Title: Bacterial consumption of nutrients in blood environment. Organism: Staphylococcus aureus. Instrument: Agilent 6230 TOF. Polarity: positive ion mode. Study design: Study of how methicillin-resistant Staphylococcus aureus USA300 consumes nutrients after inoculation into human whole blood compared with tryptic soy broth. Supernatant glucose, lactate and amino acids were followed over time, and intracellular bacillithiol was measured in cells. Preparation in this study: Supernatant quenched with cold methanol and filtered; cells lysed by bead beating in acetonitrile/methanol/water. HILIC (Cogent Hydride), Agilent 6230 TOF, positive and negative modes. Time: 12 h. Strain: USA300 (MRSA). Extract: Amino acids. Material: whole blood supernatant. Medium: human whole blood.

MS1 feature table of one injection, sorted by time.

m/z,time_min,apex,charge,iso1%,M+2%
309.139,19.84,1.4e4,-,-,-
273.078,19.84,9.7e3,-,-,-
315.025,19.84,8.4e3,-,-,-
283.107,19.86,2.3e4,-,-,-
212.106,19.86,8.3e3,-,-,-
84.995,19.88,1.3e4,-,-,-
325.154,19.88,7.0e3,-,-,-
127.046,19.89,3.5e4,-,-,-
294.139,19.89,1.1e4,-,-,-
270.123,19.89,8.4e3,-,-,-
115.552,19.91,7.1e3,-,-,-
327.146,19.93,1.0e4,-,-,-
254.112,19.93,9.3e3,-,-,-
315.032,19.93,9.2e3,-,-,-
159.079,19.93,7.8e3,-,-,-
159.010,19.94,1.8e4,-,-,-
256.115,19.94,6.9e3,-,-,-
273.086,19.96,9.6e3,-,-,-
322.185,19.96,8.9e3,-,-,-
192.080,19.98,1.1e4,-,-,-
277.111,19.98,1.0e4,-,-,-
178.124,19.99,1.3e4,-,-,-
232.106,20.03,1.6e4,-,-,-
192.542,20.03,1.4e4,-,-,-
200.056,20.03,1.3e4,-,-,-
212.103,20.03,9.6e3,-,-,-
321.030,20.03,8.7e3,-,-,-
262.094,20.04,1.4e4,-,-,-
276.097,20.04,7.9e3,-,-,-
233.075,20.08,1.6e4,-,-,-
394.993,20.08,1.1e4,-,-,-
160.579,20.08,1.0e4,-,-,-
199.085,20.08,1.0e4,-,-,-
252.992,20.11,7.0e3,-,-,-
251.123,20.13,4.0e4,-,-,-
235.100,20.13,1.4e4,-,-,-
313.997,20.13,1.1e4,-,-,-
315.028,20.13,9.6e3,-,-,-
266.107,20.13,8.7e3,-,-,-
228.099,20.14,2.8e4,-,-,-
280.152,20.14,9.4e3,-,-,-
256.520,20.14,8.2e3,-,-,-
224.103,20.14,8.1e3,-,-,-
313.160,20.16,1.0e4,-,-,-
254.116,20.16,9.5e3,-,-,-
327.076,20.16,9.0e3,-,-,-
236.120,20.18,1.2e4,-,-,-
158.009,20.18,8.4e3,-,-,-
428.930,20.19,1.3e4,-,-,-
276.092,20.19,9.5e3,-,-,-
302.130,20.19,8.8e3,-,-,-
241.113,20.21,3.2e4,-,-,-
232.102,20.21,1.4e4,-,-,-
232.151,20.21,8.2e3,-,-,-
235.103,20.23,1.4e4,-,-,-
273.085,20.23,9.6e3,-,-,-
212.107,20.23,8.5e3,-,-,-
204.025,20.23,7.6e3,-,-,-
130.090,20.24,4.0e4,-,-,-
165.589,20.24,3.6e4,-,-,-
279.120,20.24,1.4e4,-,-,-
212.103,20.24,8.9e3,-,-,-
296.152,20.24,8.6e3,-,-,-
270.119,20.24,8.4e3,-,-,-
240.124,20.28,1.0e4,-,-,-
319.137,20.28,9.2e3,-,-,-
321.025,20.28,7.7e3,-,-,-
272.966,20.28,7.7e3,-,-,-
307.127,20.29,1.3e4,-,-,-
199.088,20.29,9.6e3,-,-,-
188.060,20.31,1.8e4,-,-,-
149.580,20.31,1.3e4,-,-,-
266.109,20.31,8.9e3,-,-,-
278.141,20.33,1.1e4,-,-,-
369.063,20.33,6.9e3,-,-,-
235.099,20.34,1.4e4,-,-,-
262.180,20.34,1.2e4,-,-,-
189.062,20.34,7.7e3,-,-,-
241.099,20.36,3.4e4,-,-,-
204.029,20.36,7.2e3,-,-,-
287.093,20.41,1.5e4,-,-,-
231.108,20.43,3.9e4,-,-,-
327.132,20.43,1.2e4,-,-,-
134.056,20.44,2.7e4,-,-,-
171.090,20.44,1.9e4,-,-,-
200.007,20.44,1.7e4,-,-,-
232.106,20.44,1.6e4,-,-,-
170.078,20.44,1.5e4,-,-,-
297.151,20.44,1.2e4,-,-,-
329.157,20.44,9.3e3,-,-,-
345.016,20.44,7.5e3,-,-,-
252.991,20.44,7.3e3,-,-,-
246.123,20.46,1.5e4,-,-,-
200.056,20.46,1.2e4,-,-,-
192.078,20.46,1.2e4,-,-,-
132.081,20.48,3.4e4,-,-,-
313.161,20.48,1.0e4,-,-,-
130.006,20.48,1.0e4,-,-,-
179.162,20.49,2.0e4,-,-,-
235.102,20.49,1.5e4,-,-,-
281.132,20.49,1.4e4,-,-,-
151.128,20.49,1.2e4,-,-,-
254.117,20.49,9.4e3,-,-,-
203.060,20.51,1.8e4,-,-,-
144.120,20.51,1.7e4,-,-,-
272.101,20.51,1.0e4,-,-,-
277.117,20.51,1.0e4,-,-,-
216.089,20.51,8.4e3,-,-,-
249.108,20.53,2.3e4,-,-,-
277.114,20.53,1.1e4,-,-,-
273.081,20.53,9.8e3,-,-,-
280.149,20.54,1.0e4,-,-,-
159.009,20.56,1.5e4,-,-,-
321.135,20.56,7.1e3,-,-,-
142.069,20.58,1.3e4,-,-,-
294.014,20.58,8.7e3,-,-,-
369.065,20.58,7.6e3,-,-,-
224.105,20.59,7.5e3,-,-,-
263.092,20.61,2.0e4,-,-,-
246.123,20.61,1.4e4,-,-,-
188.127,20.61,1.0e4,-,-,-
137.067,20.63,2.2e4,-,-,-
313.158,20.63,9.2e3,-,-,-
315.025,20.64,8.5e3,-,-,-
258.062,20.66,2.6e4,-,-,-
268.126,20.66,1.1e4,-,-,-
127.069,20.67,3.4e4,-,-,-
262.095,20.67,1.4e4,-,-,-
248.087,20.67,1.3e4,-,-,-
236.108,20.67,1.1e4,-,-,-
212.100,20.67,9.4e3,-,-,-
233.079,20.69,1.5e4,-,-,-
240.124,20.69,1.1e4,-,-,-
216.090,20.69,8.7e3,-,-,-
266.108,20.76,8.1e3,-,-,-
185.600,20.77,2.2e4,-,-,-
223.100,20.77,1.8e4,-,-,-
205.060,20.77,1.7e4,-,-,-
127.045,20.79,3.5e4,-,-,-
277.118,20.79,1.2e4,-,-,-
273.087,20.79,1.1e4,-,-,-
459.393,20.81,6.7e3,-,-,-
228.099,20.84,2.7e4,-,-,-
199.013,20.86,2.9e4,-,-,-
126.067,20.86,1.8e4,-,-,-
248.090,20.86,1.5e4,-,-,-
84.995,20.86,1.3e4,-,-,-
132.084,20.87,3.4e4,-,-,-
305.117,20.87,1.4e4,-,-,-
335.038,20.87,1.2e4,-,-,-
130.007,20.87,1.1e4,-,-,-
254.120,20.87,1.0e4,-,-,-
231.111,20.89,3.9e4,-,-,-
127.035,20.89,3.7e4,-,-,-
127.071,20.89,3.3e4,-,-,-
76.039,20.89,1.7e4,-,-,-
200.008,20.89,1.7e4,-,-,-
199.087,20.89,1.3e4,-,-,-
236.121,20.89,1.2e4,-,-,-
276.098,20.89,9.0e3,-,-,-
189.068,20.89,8.2e3,-,-,-
165.010,20.89,7.2e3,-,-,-
292.137,20.89,6.8e3,-,-,-
263.096,20.91,2.1e4,-,-,-
229.058,20.91,1.9e4,-,-,-
327.141,20.91,1.3e4,-,-,-
199.128,20.91,1.1e4,-,-,-
272.104,20.91,1.1e4,-,-,-
266.112,20.91,9.6e3,-,-,-
329.158,20.91,8.8e3,-,-,-
256.118,20.91,8.3e3,-,-,-
167.018,20.92,2.6e4,-,-,-
232.107,20.92,1.7e4,-,-,-
307.132,20.92,1.5e4,-,-,-
179.544,20.92,9.5e3,-,-,-
321.029,20.92,9.2e3,-,-,-
266.114,20.92,8.8e3,-,-,-
328.975,20.92,8.2e3,-,-,-
204.029,20.92,7.7e3,-,-,-
228.101,20.94,3.0e4,-,-,-
246.063,20.94,2.4e4,-,-,-
234.113,20.94,1.8e4,-,-,-
233.084,20.94,1.7e4,-,-,-
246.123,20.94,1.6e4,-,-,-
285.122,20.94,1.4e4,-,-,-
240.127,20.94,1.1e4,-,-,-
314.001,20.94,1.1e4,-,-,-
299.101,20.94,7.0e3,-,-,-
109.536,20.94,6.8e3,-,-,-
269.137,20.96,4.0e4,-,-,-
241.119,20.96,3.5e4,-,-,-
212.105,20.96,1.1e4,-,-,-
224.107,20.96,9.2e3,-,-,-
219.059,20.96,8.5e3,-,-,-
165.014,20.96,7.7e3,-,-,-
272.968,20.96,7.7e3,-,-,-
309.143,20.97,1.6e4,-,-,-
172.031,20.97,1.3e4,-,-,-
268.126,20.97,1.1e4,-,-,-
316.980,20.97,8.6e3,-,-,-
154.073,20.97,7.9e3,-,-,-
213.112,20.99,2.1e4,-,-,-
287.093,20.99,1.8e4,-,-,-
170.080,20.99,1.5e4,-,-,-
278.138,20.99,1.2e4,-,-,-
319.139,20.99,9.9e3,-,-,-
302.977,20.99,9.3e3,-,-,-
293.126,21.01,2.9e4,-,-,-
203.063,21.01,2.1e4,-,-,-
188.063,21.01,1.9e4,-,-,-
337.056,21.01,1.2e4,-,-,-
206.986,21.01,9.5e3,-,-,-
362.988,21.01,6.9e3,-,-,-
308.150,21.01,6.9e3,-,-,-
269.038,21.02,1.8e4,-,-,-
279.123,21.02,1.5e4,-,-,-
278.141,21.02,1.1e4,-,-,-
241.047,21.04,2.6e4,-,-,-
235.101,21.04,1.7e4,-,-,-
262.100,21.04,1.5e4,-,-,-
294.143,21.04,1.3e4,-,-,-
115.049,21.06,3.2e4,-,-,-
149.581,21.06,1.5e4,-,-,-
281.133,21.06,1.4e4,-,-,-
291.108,21.06,1.2e4,-,-,-
325.158,21.06,9.4e3,-,-,-
321.030,21.06,9.4e3,-,-,-
264.113,21.06,8.4e3,-,-,-
345.016,21.06,7.1e3,-,-,-
172.090,21.07,1.1e4,-,-,-
291.103,21.09,1.2e4,-,-,-
199.087,21.09,1.2e4,-,-,-
109.538,21.09,7.1e3,-,-,-
254.116,21.11,1.0e4,-,-,-
56.977,21.11,1.0e4,-,-,-
352.955,21.11,9.6e3,-,-,-
204.029,21.11,7.2e3,-,-,-
127.046,21.14,3.5e4,-,-,-
280.147,21.14,1.0e4,-,-,-
147.004,21.14,7.4e3,-,-,-
158.010,21.16,8.2e3,-,-,-
301.116,21.16,7.3e3,-,-,-
278.210,21.16,7.0e3,-,-,-
112.555,21.17,1.3e4,-,-,-
262.178,21.17,1.0e4,-,-,-
270.120,21.17,7.9e3,-,-,-
232.103,21.19,1.8e4,-,-,-
297.156,21.19,1.3e4,-,-,-
254.120,21.19,9.2e3,-,-,-
154.071,21.19,7.2e3,-,-,-
159.015,21.21,1.6e4,-,-,-
256.116,21.21,7.5e3,-,-,-
115.080,21.22,1.4e4,-,-,-
200.056,21.22,1.3e4,-,-,-
322.184,21.22,8.7e3,-,-,-
104.062,21.22,7.8e3,-,-,-
175.034,21.22,7.7e3,-,-,-
133.560,21.22,7.3e3,-,-,-
171.087,21.24,1.9e4,-,-,-
176.043,21.24,8.7e3,-,-,-
362.981,21.24,7.2e3,-,-,-
246.064,21.26,2.2e4,-,-,-
189.063,21.26,7.5e3,-,-,-
235.105,21.27,1.4e4,-,-,-
280.152,21.27,1.1e4,-,-,-
315.031,21.27,9.6e3,-,-,-
232.151,21.27,8.3e3,-,-,-
219.056,21.29,8.5e3,-,-,-
147.002,21.29,6.9e3,-,-,-
328.970,21.31,7.9e3,-,-,-
264.115,21.31,7.5e3,-,-,-
188.060,21.32,1.8e4,-,-,-
278.136,21.32,1.1e4,-,-,-
216.087,21.32,8.5e3,-,-,-
262.096,21.34,1.4e4,-,-,-
248.091,21.34,1.3e4,-,-,-
315.025,21.36,9.0e3,-,-,-
351.181,21.37,7.3e3,-,-,-
279.127,21.39,1.4e4,-,-,-
273.080,21.39,9.6e3,-,-,-
127.069,21.41,3.2e4,-,-,-
212.102,21.41,9.3e3,-,-,-
264.105,21.41,7.3e3,-,-,-
290.118,21.41,6.8e3,-,-,-
182.105,21.42,2.6e4,-,-,-
287.089,21.42,1.4e4,-,-,-
192.078,21.42,1.1e4,-,-,-
217.045,21.46,2.0e4,-,-,-
280.154,21.46,1.1e4,-,-,-
113.048,21.46,9.9e3,-,-,-
290.123,21.46,8.0e3,-,-,-
189.066,21.46,7.1e3,-,-,-
154.072,21.46,7.0e3,-,-,-
262.099,21.47,1.4e4,-,-,-
276.095,21.47,8.8e3,-,-,-
345.018,21.47,7.0e3,-,-,-
377.981,21.49,7.3e3,-,-,-
309.144,21.51,1.4e4,-,-,-
199.124,21.51,1.0e4,-,-,-
159.081,21.51,7.3e3,-,-,-
115.045,21.52,3.2e4,-,-,-
241.116,21.54,3.2e4,-,-,-
112.554,21.54,1.4e4,-,-,-
84.995,21.54,1.4e4,-,-,-
172.088,21.54,1.0e4,-,-,-
150.123,21.56,9.0e3,-,-,-
76.037,21.59,1.7e4,-,-,-
200.007,21.59,1.5e4,-,-,-
235.104,21.59,1.4e4,-,-,-
142.068,21.59,1.1e4,-,-,-
316.977,21.61,8.3e3,-,-,-
270.116,21.61,8.1e3,-,-,-
252.991,21.61,7.4e3,-,-,-
276.091,21.62,9.1e3,-,-,-
266.110,21.62,8.9e3,-,-,-
278.138,21.64,1.1e4,-,-,-
277.126,21.64,1.1e4,-,-,-
179.541,21.64,1.0e4,-,-,-
109.535,21.64,6.7e3,-,-,-
322.186,21.66,1.0e4,-,-,-
368.244,21.66,9.4e3,-,-,-
310.194,21.66,9.0e3,-,-,-
293.128,21.67,2.8e4,-,-,-
212.100,21.67,8.9e3,-,-,-
285.114,21.69,1.3e4,-,-,-
297.150,21.69,1.2e4,-,-,-
199.128,21.69,1.1e4,-,-,-
272.101,21.69,1.0e4,-,-,-
270.122,21.69,8.1e3,-,-,-
224.108,21.71,6.9e3,-,-,-
170.078,21.72,1.5e4,-,-,-
277.119,21.72,1.1e4,-,-,-
278.141,21.74,1.2e4,-,-,-
172.090,21.74,1.1e4,-,-,-
189.062,21.74,8.4e3,-,-,-
241.046,21.76,2.5e4,-,-,-
232.107,21.76,1.7e4,-,-,-
285.118,21.76,1.4e4,-,-,-
153.074,21.76,1.0e4,-,-,-
264.108,21.76,7.8e3,-,-,-
204.030,21.76,6.7e3,-,-,-
233.081,21.77,1.5e4,-,-,-
327.135,21.77,1.2e4,-,-,-
276.098,21.77,8.9e3,-,-,-
256.117,21.77,7.2e3,-,-,-
345.015,21.77,7.0e3,-,-,-
112.551,21.81,1.2e4,-,-,-
307.126,21.82,1.5e4,-,-,-
248.088,21.82,1.4e4,-,-,-
278.143,21.82,1.1e4,-,-,-
254.115,21.82,9.7e3,-,-,-
216.088,21.82,8.8e3,-,-,-
290.122,21.82,6.9e3,-,-,-
127.045,21.84,3.5e4,-,-,-
213.106,21.84,1.8e4,-,-,-
235.107,21.84,1.5e4,-,-,-
200.056,21.84,1.2e4,-,-,-
291.106,21.84,1.1e4,-,-,-
254.119,21.84,9.7e3,-,-,-
224.106,21.84,8.6e3,-,-,-
159.010,21.86,1.5e4,-,-,-
92.067,21.86,1.2e4,-,-,-
273.082,21.87,9.6e3,-,-,-
104.060,21.87,8.4e3,-,-,-
365.171,21.87,6.8e3,-,-,-
228.098,21.89,2.6e4,-,-,-
297.154,21.89,1.3e4,-,-,-
146.576,21.89,8.0e3,-,-,-
154.074,21.89,7.2e3,-,-,-
175.032,21.89,6.8e3,-,-,-
279.126,21.91,1.6e4,-,-,-
296.157,21.91,9.9e3,-,-,-
310.194,21.91,8.2e3,-,-,-
316.978,21.91,7.4e3,-,-,-
313.998,21.92,1.1e4,-,-,-
159.078,21.92,7.4e3,-,-,-
236.117,21.94,1.2e4,-,-,-
127.069,21.96,3.1e4,-,-,-
302.973,21.96,7.9e3,-,-,-
213.108,21.97,1.9e4,-,-,-
276.992,21.97,7.0e3,-,-,-
280.154,21.99,9.9e3,-,-,-
325.155,21.99,8.3e3,-,-,-
362.980,21.99,7.0e3,-,-,-
307.128,22.01,1.4e4,-,-,-
321.137,22.01,6.9e3,-,-,-
269.126,22.02,4.0e4,-,-,-
142.069,22.02,1.1e4,-,-,-
165.009,22.02,7.2e3,-,-,-
327.146,22.04,1.3e4,-,-,-
294.141,22.07,1.2e4,-,-,-
182.105,22.11,2.7e4,-,-,-
327.134,22.11,1.2e4,-,-,-
321.024,22.11,7.0e3,-,-,-
241.101,22.12,3.4e4,-,-,-
113.049,22.12,7.8e3,-,-,-
292.138,22.16,7.2e3,-,-,-
322.186,22.17,1.0e4,-,-,-
270.119,22.17,9.2e3,-,-,-
308.146,22.19,6.7e3,-,-,-
